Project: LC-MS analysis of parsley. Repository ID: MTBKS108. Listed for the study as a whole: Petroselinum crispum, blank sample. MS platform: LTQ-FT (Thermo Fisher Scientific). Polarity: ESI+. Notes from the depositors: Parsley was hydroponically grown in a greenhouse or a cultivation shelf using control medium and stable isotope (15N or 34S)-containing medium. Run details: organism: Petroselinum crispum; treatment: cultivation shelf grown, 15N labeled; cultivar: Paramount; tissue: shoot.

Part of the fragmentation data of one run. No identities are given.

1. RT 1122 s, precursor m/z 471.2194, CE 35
Peak|MZ|intensity
1|200.9636|3
2|252.9932|2
3|267.1316|11
4|305.0772|2
5|320.8625|4
6|323.0784|24
7|324.2406|2
8|361.2390|2
9|395.1748|3
10|406.9480|2
11|425.1726|100
12|427.2769|4
13|453.1855|8

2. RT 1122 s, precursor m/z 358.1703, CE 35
Peak|MZ|intensity
1|145.1907|3
2|205.0695|4
3|211.8665|5
4|217.8934|3
5|247.1418|5
6|260.7237|5
7|272.2888|5
8|278.9814|8
9|294.0782|9
10|294.7149|6
11|295.8000|3
12|306.8483|4
13|313.3514|4
14|315.2400|3
15|324.9768|87
16|332.1306|8
17|336.8684|6
18|342.8325|100
19|353.2785|3

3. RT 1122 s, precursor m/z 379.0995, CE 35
Peak|MZ|intensity
1|228.2711|10
2|261.1869|11
3|277.2816|14
4|281.9030|13
5|290.2858|13
6|292.2132|14
7|308.7495|15
8|334.2089|17
9|336.0630|100
10|343.9514|8
11|361.3174|57
12|361.9930|28
13|365.7644|18

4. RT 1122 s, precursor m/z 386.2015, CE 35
Peak|MZ|intensity
1|258.9008|67
2|277.3063|38
3|280.2536|100
4|281.3101|38
5|298.1265|47
6|339.2733|70
7|340.3851|32
8|364.9930|96
9|366.1402|35
10|368.0975|29
11|369.2177|94

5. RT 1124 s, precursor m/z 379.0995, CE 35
Peak|MZ|intensity
1|181.1776|28
2|182.1580|16
3|230.1046|18
4|247.0185|43
5|249.1407|55
6|255.0647|18
7|264.9564|16
8|275.1216|25
9|289.2092|38
10|290.1034|23
11|290.8984|29
12|292.0929|25
13|301.2372|43
14|313.3575|27
15|317.1242|29
16|330.9009|14
17|332.9843|58
18|335.2994|18
19|361.2620|100

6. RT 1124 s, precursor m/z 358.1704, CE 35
Peak|MZ|intensity
1|114.9331|12
2|208.8941|9
3|258.7472|33
4|295.0945|100
5|296.3187|2

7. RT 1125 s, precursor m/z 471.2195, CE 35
Peak|MZ|intensity
1|276.2897|3
2|277.2051|3
3|301.0465|8
4|312.8143|3
5|323.0504|18
6|355.0838|3
7|365.0782|4
8|378.0038|2
9|379.0137|6
10|385.2915|3
11|409.0406|3
12|425.1771|100
13|429.2561|3
14|453.0919|20

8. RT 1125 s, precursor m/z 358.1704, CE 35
Peak|MZ|intensity
1|198.1169|5
2|205.1686|4
3|271.2662|14
4|272.1709|16
5|289.1885|10
6|294.3376|22
7|295.1205|9
8|296.1996|9
9|297.2193|14
10|324.4030|47
11|325.0956|73
12|342.8103|100

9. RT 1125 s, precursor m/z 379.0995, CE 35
Peak|MZ|intensity
1|231.2654|10
2|231.9683|9
3|283.9861|9
4|302.2403|11
5|315.8974|8
6|320.3958|9
7|325.3668|9
8|334.0856|27
9|336.0215|100
10|365.1327|16

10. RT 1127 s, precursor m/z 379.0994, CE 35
Peak|MZ|intensity
1|231.0374|25
2|233.0523|15
3|239.0472|11
4|245.2527|27
5|247.1494|68
6|262.9846|18
7|285.0493|11
8|289.1055|47
9|289.9804|14
10|290.8578|21
11|319.0397|17
12|320.9897|15
13|322.1387|24
14|333.3448|38
15|352.8303|21
16|355.6841|37
17|360.1523|17
18|361.0430|100
19|363.1626|14
20|370.0789|26

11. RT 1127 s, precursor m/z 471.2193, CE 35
Peak|MZ|intensity
1|221.0740|3
2|277.0125|9
3|280.9226|3
4|323.0513|24
5|325.2678|2
6|335.4081|4
7|352.7142|2
8|366.0854|2
9|367.1055|2
10|379.1476|13
11|385.0233|2
12|407.0079|2
13|425.1747|100
14|439.2910|2
15|447.1206|4
16|452.1109|3
17|452.7341|3

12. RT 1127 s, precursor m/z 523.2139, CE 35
Peak|MZ|intensity
1|164.9341|17
2|165.8324|10
3|183.0381|100
4|184.0278|64
5|352.8112|5
6|353.9717|10
7|420.4867|11
8|435.8124|4
9|457.3028|5

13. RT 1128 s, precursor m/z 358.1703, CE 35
Peak|MZ|intensity
1|127.0178|9
2|150.8969|6
3|197.9184|3
4|211.9480|6
5|226.0305|3
6|270.2988|9
7|272.0042|12
8|287.8820|4
9|289.2364|5
10|294.1363|22
11|296.2710|3
12|297.0331|5
13|306.1455|4
14|306.7812|4
15|314.2439|6
16|316.0534|9
17|319.0201|2
18|324.9430|100
19|336.9899|6
20|337.7410|6
21|339.9905|7
22|342.1651|26
23|343.0495|62
24|350.8977|5

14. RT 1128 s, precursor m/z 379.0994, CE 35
Peak|MZ|intensity
1|131.1124|6
2|195.2323|6
3|230.9582|23
4|289.1049|19
5|289.8881|34
6|292.2019|16
7|315.9677|11
8|334.2121|9
9|336.0630|100
10|360.9874|8
11|362.0876|8

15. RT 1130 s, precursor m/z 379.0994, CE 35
Peak|MZ|intensity
1|171.0286|19
2|181.0144|100
3|216.8871|25
4|239.1478|18
5|244.1771|25
6|244.9500|14
7|257.0343|21
8|272.0984|28
9|276.9930|16
10|289.0468|18
11|291.3399|28
12|313.0231|26
13|319.0572|16
14|333.0067|46
15|361.0905|85

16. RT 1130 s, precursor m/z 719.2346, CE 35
Peak|MZ|intensity
1|367.3038|51
2|465.0203|37
3|481.9818|100
4|548.3394|56
5|585.0696|46

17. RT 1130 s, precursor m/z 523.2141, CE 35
Peak|MZ|intensity
1|165.1163|11
2|182.9643|100
3|184.0950|48
4|353.7842|5
5|390.1863|4
6|420.4412|6
7|433.8875|6
8|457.9646|6
9|463.9564|4

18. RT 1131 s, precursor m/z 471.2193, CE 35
Peak|MZ|intensity
1|207.1563|7
2|264.1545|13
3|318.1180|23
4|336.9609|8
5|368.0836|100
6|380.2654|12
7|426.0770|76

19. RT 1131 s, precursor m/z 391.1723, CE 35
Peak|MZ|intensity
1|118.8670|4
2|121.0339|4
3|137.0574|5
4|145.0012|4
5|148.9579|100
6|162.9962|4
7|166.9771|19
8|182.1095|4
9|183.0709|32
10|268.8372|4
11|278.9892|23
12|285.9258|10
13|286.8898|61
14|292.9570|15
15|295.2601|9
16|302.9964|25
17|324.7002|4
18|331.1964|3
19|380.2238|5
20|380.8582|5

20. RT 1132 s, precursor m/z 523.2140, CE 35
Peak|MZ|intensity
1|165.0274|14
2|183.0626|100
3|315.1370|2
4|492.2280|1

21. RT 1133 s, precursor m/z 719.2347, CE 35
Peak|MZ|intensity
1|543.3443|78
2|583.7874|95
3|587.1304|92
4|614.6571|44
5|656.9508|100

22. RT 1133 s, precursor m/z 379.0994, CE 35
Peak|MZ|intensity
1|200.9706|27
2|219.0284|59
3|229.1470|3
4|247.0753|7
5|249.0133|5
6|276.7113|6
7|278.9332|5
8|281.2928|5
9|285.1931|10
10|289.1933|4
11|290.1909|7
12|290.9457|7
13|315.1112|9
14|317.3659|5
15|319.2459|13
16|320.8910|12
17|335.1549|16
18|335.9370|8
19|337.0781|7
20|345.1596|12
21|350.9834|10
22|363.1562|100

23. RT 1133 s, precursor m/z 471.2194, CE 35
Peak|MZ|intensity
1|169.9496|12
2|277.0575|23
3|326.2120|15
4|336.1332|11
5|367.2076|18
6|368.1468|100
7|393.2718|15
8|406.0590|18
9|406.7212|16
10|413.2805|11
11|426.0506|99
12|434.3284|8
13|453.5033|12

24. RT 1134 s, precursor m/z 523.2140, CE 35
Peak|MZ|intensity
1|165.0753|9
2|166.0027|16
3|183.0748|100
4|184.0112|57
5|315.0260|3
6|362.1725|3
7|368.1113|7
8|375.8965|3
9|418.2173|4
10|419.7177|4
11|466.2758|10
12|478.0474|6
13|503.8141|3
14|507.2431|9

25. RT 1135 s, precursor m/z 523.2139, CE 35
Peak|MZ|intensity
1|165.0308|13
2|182.1062|3
3|183.0392|100
4|283.2236|1
5|315.0928|1
6|317.2614|2
7|353.2905|1
8|419.3123|2
9|447.7137|1
10|457.0738|1
11|463.0051|1
12|505.2202|1

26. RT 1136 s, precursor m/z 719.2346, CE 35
Peak|MZ|intensity
1|585.1902|100
2|621.0460|99

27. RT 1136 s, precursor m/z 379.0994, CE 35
Peak|MZ|intensity
1|185.1580|3
2|201.0143|38
3|219.0336|35
4|251.0814|2
5|261.1693|12
6|278.7693|4
7|290.7363|12
8|301.0629|5
9|306.7362|2
10|319.1624|35
11|320.2838|3
12|323.9391|10
13|332.7480|3
14|335.0694|5
15|337.0675|8
16|344.1903|3
17|345.1306|22
18|351.3393|4
19|353.0482|3
20|362.2584|12
21|363.0558|100

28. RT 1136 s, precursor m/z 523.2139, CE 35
Peak|MZ|intensity
1|165.0284|31
2|182.1381|9
3|183.0775|100
4|184.1112|9
5|185.1692|4
6|274.0901|4
7|355.2077|10
8|395.0784|8
9|426.9767|4
10|507.3817|5

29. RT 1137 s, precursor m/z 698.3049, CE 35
Peak|MZ|intensity
1|312.7754|50
2|443.3981|64
3|521.9949|100
4|574.5349|90

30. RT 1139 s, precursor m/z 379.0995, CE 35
Peak|MZ|intensity
1|130.9862|5
2|200.8770|30
3|218.9722|32
4|246.8068|3
5|261.2535|7
6|286.0309|4
7|317.2141|7
8|319.1028|27
9|320.8342|29
10|331.9926|6
11|334.9480|14
12|337.0958|21
13|342.6570|9
14|345.1143|37
15|363.1737|100
16|377.1159|5

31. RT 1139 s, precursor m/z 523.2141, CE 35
Peak|MZ|intensity
1|164.9449|14
2|183.0843|100
3|184.0313|5
4|231.2418|4
5|271.2988|3
6|344.9980|5
7|354.0841|4
8|361.7755|3
9|394.8532|2
10|414.0419|10
11|419.7944|4
12|507.4532|2
13|510.2368|6

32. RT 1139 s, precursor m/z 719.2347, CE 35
Peak|MZ|intensity
1|548.5869|100
2|622.2300|32

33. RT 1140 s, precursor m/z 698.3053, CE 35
Peak|MZ|intensity
1|503.4568|39
2|649.1119|100

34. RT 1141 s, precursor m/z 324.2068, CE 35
Peak|MZ|intensity
1|212.1539|3
2|268.1523|100

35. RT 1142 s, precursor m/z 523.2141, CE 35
Peak|MZ|intensity
1|165.0800|17
2|183.0606|100
3|332.0026|3
4|362.4315|3
5|375.0645|5
6|399.1765|2
7|421.1737|8
8|461.1536|4
9|464.7914|3
10|507.2139|4

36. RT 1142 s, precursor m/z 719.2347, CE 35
Peak|MZ|intensity
1|549.4162|100
2|586.2127|58

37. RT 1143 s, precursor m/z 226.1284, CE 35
Peak|MZ|intensity
1|162.8864|9
2|180.1043|2
3|184.9014|1
4|190.8235|1
5|208.1788|21
6|208.8987|100
7|209.9815|3

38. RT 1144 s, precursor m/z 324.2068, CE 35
Peak|MZ|intensity
1|212.1448|3
2|268.0909|100

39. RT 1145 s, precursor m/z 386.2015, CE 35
Peak|MZ|intensity
1|276.9651|15
2|282.1796|17
3|295.2885|81
4|298.2043|35
5|340.3865|100
6|341.0624|31
7|344.8589|33
8|355.2161|27
9|357.7714|33
10|368.0759|53

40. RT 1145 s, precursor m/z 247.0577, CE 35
Peak|MZ|intensity
1|145.0195|5
2|149.9452|3
3|171.0448|7
4|173.1331|5
5|191.1882|4
6|193.1632|4
7|199.1552|4
8|200.8937|34
9|203.1127|5
10|205.1827|11
11|211.1022|3
12|216.9903|6
13|218.7556|10
14|229.0556|100
15|232.0932|9
16|243.8941|3

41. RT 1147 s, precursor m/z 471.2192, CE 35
Peak|MZ|intensity
1|165.1736|7
2|249.2429|7
3|265.3292|5
4|267.3044|7
5|277.1267|11
6|323.1165|15
7|337.0844|12
8|351.4003|4
9|359.3176|12
10|361.1839|4
11|364.8717|7
12|368.3442|6
13|379.0211|10
14|389.0432|8
15|407.0561|27
16|425.0036|100
17|425.6555|14

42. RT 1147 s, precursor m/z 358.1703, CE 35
Peak|MZ|intensity
1|114.8970|5
2|150.0493|3
3|163.0567|1
4|209.0942|6
5|225.7722|2
6|258.9681|22
7|294.8604|100
8|325.7077|1
9|339.9639|9
10|340.7578|65

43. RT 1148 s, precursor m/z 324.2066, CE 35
Peak|MZ|intensity
1|212.1209|4
2|268.1616|100

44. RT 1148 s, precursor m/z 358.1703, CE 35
Peak|MZ|intensity
1|162.8051|4
2|244.0409|9
3|256.1054|6
4|271.1476|4
5|286.0549|4
6|294.1607|22
7|297.0950|10
8|314.3461|5
9|324.8671|100
10|330.1405|7
11|341.6854|45
12|342.3624|11
13|342.9806|70

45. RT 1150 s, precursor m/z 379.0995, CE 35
Peak|MZ|intensity
1|181.1053|13
2|226.8768|19
3|245.2277|25
4|246.1071|10
5|247.0424|79
6|254.0668|14
7|274.2375|22
8|277.1290|21
9|284.0863|11
10|288.9667|28
11|314.1671|24
12|333.9837|12
13|355.2035|18
14|361.1195|100

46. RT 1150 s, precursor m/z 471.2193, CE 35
Peak|MZ|intensity
1|249.2273|6
2|322.9924|21
3|330.8619|5
4|361.0131|6
5|379.3860|5
6|423.4753|4
7|425.1751|100

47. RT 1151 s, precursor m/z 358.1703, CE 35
Peak|MZ|intensity
1|115.0137|2
2|149.9260|2
3|208.8918|8
4|226.0448|3
5|258.1647|1
6|258.8535|32
7|277.1662|2
8|286.0237|2
9|294.3463|16
10|295.0038|100
11|311.2701|2
12|340.6735|79
13|344.3084|1
14|348.7968|1

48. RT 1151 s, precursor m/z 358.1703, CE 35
Peak|MZ|intensity
1|126.8407|3
2|143.9410|2
3|162.9213|3
4|177.0201|3
5|184.0652|2
6|254.7422|5
7|258.0239|4
8|258.8120|2
9|271.2261|3
10|272.1617|6
11|276.8170|9
12|279.2048|3
13|282.9018|2
14|289.0586|9
15|294.1939|19
16|295.7370|3
17|297.1232|8
18|303.7414|3
19|307.0145|9
20|314.0590|7
21|316.2383|2
22|318.6953|2
23|324.9178|69
24|327.7394|2
25|332.1765|3
26|337.2106|6
27|340.0457|8
28|342.8608|100

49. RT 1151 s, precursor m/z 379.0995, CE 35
Peak|MZ|intensity
1|181.8887|7
2|232.1755|12
3|249.2816|8
4|254.1073|7
5|272.1665|14
6|289.8228|8
7|305.6853|20
8|315.8315|8
9|319.3276|10
10|319.9404|6
11|336.1380|100
12|361.6628|13

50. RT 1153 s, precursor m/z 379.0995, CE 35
Peak|MZ|intensity
1|181.0804|25
2|182.0138|15
3|198.0745|12
4|199.0196|16
5|243.0001|13
6|247.2782|55
7|286.2274|21
8|288.8599|62
9|291.2371|62
10|292.2076|45
11|300.8290|13
12|312.1769|13
13|315.9914|18
14|317.1097|68
15|333.0963|43
16|337.6520|14
17|340.1989|12
18|342.2875|15
19|360.3523|80
20|361.1545|100
21|376.9712|29

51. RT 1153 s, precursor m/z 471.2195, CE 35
Peak|MZ|intensity
1|207.0512|3
2|210.9255|2
3|220.9997|2
4|248.9290|11
5|263.0159|8
6|267.1310|12
7|323.2193|6
8|324.8442|4
9|385.1292|7
10|388.9354|4
11|424.1125|6
12|425.1856|100
